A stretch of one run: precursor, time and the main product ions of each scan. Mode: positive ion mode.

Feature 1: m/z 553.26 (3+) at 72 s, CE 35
mz,intensity
421.19,14
425.82,24
451.26,14
457.11,45
460.67,27
468.04,13
481.12,13
481.85,17
490.61,18
498.46,16
508.23,14
519.96,23
529.43,16
532.05,21
533.78,28
538.41,41
541.66,41
575.44,57
583.31,23
608.05,14
621.98,29
630.27,15
631.58,46
632.32,28
637.14,13
668.81,14
676.44,47
681.53,14
690.23,100
691.01,76
693.38,13
701.27,23
701.93,25
724.54,16
733.15,39
747.38,14

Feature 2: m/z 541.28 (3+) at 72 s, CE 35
mz,intensity
491.33,14
497.83,5
509.66,10
525.69,5
736.53,100

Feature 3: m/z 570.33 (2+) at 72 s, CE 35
mz,intensity
506.03,6
541.46,100
561.29,8
561.94,5

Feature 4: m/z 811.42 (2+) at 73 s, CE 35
mz,intensity
666.18,11
680.37,51
722.78,12
723.49,4
728.02,6
736.95,100
738.03,5
788.43,16
793.60,10
1066.48,8
1164.55,7
1165.50,13
1222.56,6

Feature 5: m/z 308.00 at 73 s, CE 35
mz,intensity
175.17,8
202.06,27
208.12,9
209.10,10
244.06,85
245.04,17
265.93,48
280.07,100

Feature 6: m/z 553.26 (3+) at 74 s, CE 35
mz,intensity
425.76,7
426.45,6
451.30,9
457.22,21
460.82,11
468.22,9
481.28,12
489.90,7
498.56,10
504.33,8
519.76,13
527.90,15
529.54,17
532.25,13
533.26,10
538.31,12
541.67,23
575.24,26
575.85,11
583.37,9
622.00,22
630.96,7
631.81,30
632.45,21
676.49,32
680.43,9
681.88,24
690.57,100
691.43,9
701.29,9
702.09,21
724.36,8
732.80,10
733.54,13
747.12,16
821.15,10

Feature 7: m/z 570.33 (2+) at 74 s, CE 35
mz,intensity
483.08,5
492.06,5
505.99,9
539.64,8
541.53,100
542.33,15
561.51,12

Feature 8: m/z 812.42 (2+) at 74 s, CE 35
mz,intensity
666.66,14
667.35,6
680.19,24
681.09,59
682.00,5
723.18,13
724.03,8
729.02,7
737.15,100
737.95,75
789.19,30
794.14,9
794.87,7
1065.45,4
1066.47,6
1067.45,6
1164.57,5
1165.52,13
1166.52,13
1167.56,9
1222.58,5
1223.55,6
1224.54,5

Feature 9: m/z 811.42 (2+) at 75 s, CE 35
mz,intensity
666.23,13
680.18,56
681.02,10
722.91,10
728.28,4
736.76,100
737.44,35
788.45,20
793.57,8
1065.67,4
1066.53,7
1164.59,7
1165.52,14
1166.49,7
1222.52,9

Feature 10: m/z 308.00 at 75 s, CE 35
mz,intensity
175.10,8
202.10,25
208.02,6
209.17,8
244.08,76
245.07,12
265.94,44
280.01,100

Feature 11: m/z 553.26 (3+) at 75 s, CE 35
mz,intensity
425.94,21
451.43,12
457.13,21
460.76,15
466.35,9
468.37,15
473.72,7
481.12,14
481.75,7
489.88,7
508.52,7
519.65,9
527.61,10
529.35,9
532.25,7
533.29,21
533.99,10
538.43,11
541.14,7
541.95,31
547.14,11
575.46,42
583.26,11
621.95,22
622.95,13
632.02,53
667.97,9
676.47,33
677.41,10
681.66,13
690.48,100
691.43,7
701.52,32
733.11,33
747.04,17
821.02,7

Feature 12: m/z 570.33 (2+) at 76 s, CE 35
mz,intensity
482.96,6
506.01,8
539.56,7
541.53,100
561.54,11

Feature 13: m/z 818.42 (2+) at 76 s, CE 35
mz,intensity
472.27,8
571.22,6
642.21,5
665.75,13
666.37,4
679.97,54
688.07,9
722.33,5
727.57,4
730.32,5
736.50,72
744.33,15
777.74,44
778.43,17
786.64,100
795.69,6
800.78,14
801.41,5
802.05,5
994.50,9
1065.52,19
1066.50,5
1164.45,37
1165.47,19
1221.49,15
1222.58,7
1358.48,5

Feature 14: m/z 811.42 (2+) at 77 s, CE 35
mz,intensity
666.09,15
680.11,51
680.97,10
722.72,12
723.41,5
736.67,100
737.48,15
788.19,16
788.95,6
793.19,8
794.04,5
1065.39,6
1066.45,6
1164.55,13
1165.49,15
1221.57,6
1222.53,6

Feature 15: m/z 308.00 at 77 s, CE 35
mz,intensity
174.97,9
202.11,27
208.15,6
209.07,7
244.10,86
245.18,11
266.02,49
279.99,100

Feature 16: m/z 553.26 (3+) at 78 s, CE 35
mz,intensity
425.79,29
451.67,17
456.97,27
460.83,14
466.70,12
468.17,14
472.26,16
473.75,17
481.24,12
489.69,10
498.51,17
504.05,11
528.03,16
529.60,15
532.16,21
533.35,19
538.56,43
541.82,57
547.35,11
575.17,34
575.96,32
621.75,25
622.41,18
630.27,13
631.76,48
632.51,25
676.48,28
680.45,10
682.04,21
690.42,100
691.24,19
701.54,37
724.64,15
733.16,30
747.00,25
821.34,15

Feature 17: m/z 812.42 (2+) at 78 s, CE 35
mz,intensity
666.14,8
666.83,6
667.45,14
680.62,36
681.39,44
723.15,10
724.04,12
729.07,8
737.05,68
737.92,100
789.28,28
794.53,15
802.97,5
1066.47,4
1067.47,6
1068.56,5
1164.64,4
1165.58,11
1166.56,14
1167.58,13
1222.68,5
1223.59,7
1224.51,5

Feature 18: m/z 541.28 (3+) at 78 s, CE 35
mz,intensity
491.29,15
509.68,10
525.72,5
680.04,6
736.52,100

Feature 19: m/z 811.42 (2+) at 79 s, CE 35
mz,intensity
666.19,8
680.24,43
681.04,11
722.71,13
723.60,4
728.11,6
736.90,100
737.92,6
788.26,11
788.96,5
793.70,8
1066.47,6
1164.50,8
1165.50,15
1166.54,5
1222.57,8

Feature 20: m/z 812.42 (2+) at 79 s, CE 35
mz,intensity
666.34,6
667.10,17
680.56,45
681.39,54
722.81,6
723.73,24
724.48,5
728.81,7
737.02,65
737.96,100
789.38,29
790.16,6
794.57,16
803.14,5
996.51,5
1066.35,8
1067.50,8
1068.64,6
1165.28,17
1166.51,14
1167.56,17
1222.38,6
1223.61,6
1224.69,8

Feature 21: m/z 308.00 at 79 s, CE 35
mz,intensity
175.00,8
202.03,29
208.17,8
209.16,9
244.08,86
245.19,12
266.05,53
280.00,100

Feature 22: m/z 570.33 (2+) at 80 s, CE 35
mz,intensity
482.96,6
505.98,8
539.28,5
541.50,100
561.48,14

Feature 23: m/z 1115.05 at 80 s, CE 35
mz,intensity
871.51,100
1096.48,49
1097.87,36

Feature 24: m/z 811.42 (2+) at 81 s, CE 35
mz,intensity
665.71,4
666.41,7
680.19,55
681.06,13
722.90,19
727.57,5
736.76,100
737.58,35
788.56,22
794.00,8
995.64,4
1065.44,4
1066.43,9
1164.58,8
1165.51,17
1166.76,6
1221.50,4
1222.59,10

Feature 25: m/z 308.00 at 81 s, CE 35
mz,intensity
175.09,8
180.17,4
201.99,27
208.11,10
209.20,9
244.05,91
245.05,14
265.92,53
280.02,100

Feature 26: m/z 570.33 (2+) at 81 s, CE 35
mz,intensity
505.97,7
539.55,7
541.51,100
561.51,13

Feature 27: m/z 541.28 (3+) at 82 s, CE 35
mz,intensity
491.31,9
497.81,4
509.63,11
525.63,8
736.52,100

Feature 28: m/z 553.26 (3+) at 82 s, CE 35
mz,intensity
425.94,28
451.46,11
457.17,20
460.72,18
466.35,9
468.08,10
473.93,11
481.04,10
490.54,8
518.50,11
519.86,15
527.60,8
533.51,21
535.69,8
538.52,20
541.75,32
542.38,10
547.55,12
575.32,40
576.17,9
622.02,31
623.03,8
630.69,10
632.06,52
632.91,12
668.20,10
676.55,40
677.74,9
680.45,8
681.67,20
682.49,9
690.56,100
691.37,14
701.56,26
733.03,22
746.99,19

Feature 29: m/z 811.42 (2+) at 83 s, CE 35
mz,intensity
666.29,14
680.22,45
681.04,8
722.72,15
727.85,5
736.87,100
788.27,15
788.92,10
793.39,6
794.03,6
1066.47,7
1164.49,9
1165.59,16
1166.68,4
1221.58,4
1222.52,9

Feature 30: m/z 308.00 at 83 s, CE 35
mz,intensity
175.14,9
202.07,22
208.14,6
209.11,9
244.04,78
245.16,11
265.96,47
280.02,100

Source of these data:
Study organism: Spinacia oleracea
Mass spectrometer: LTQ-FT (Thermo Fisher Scientific)
Run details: tissue: leaf; organism: Spinacia oleracea; cultivar: Wasesaradaakari
Project: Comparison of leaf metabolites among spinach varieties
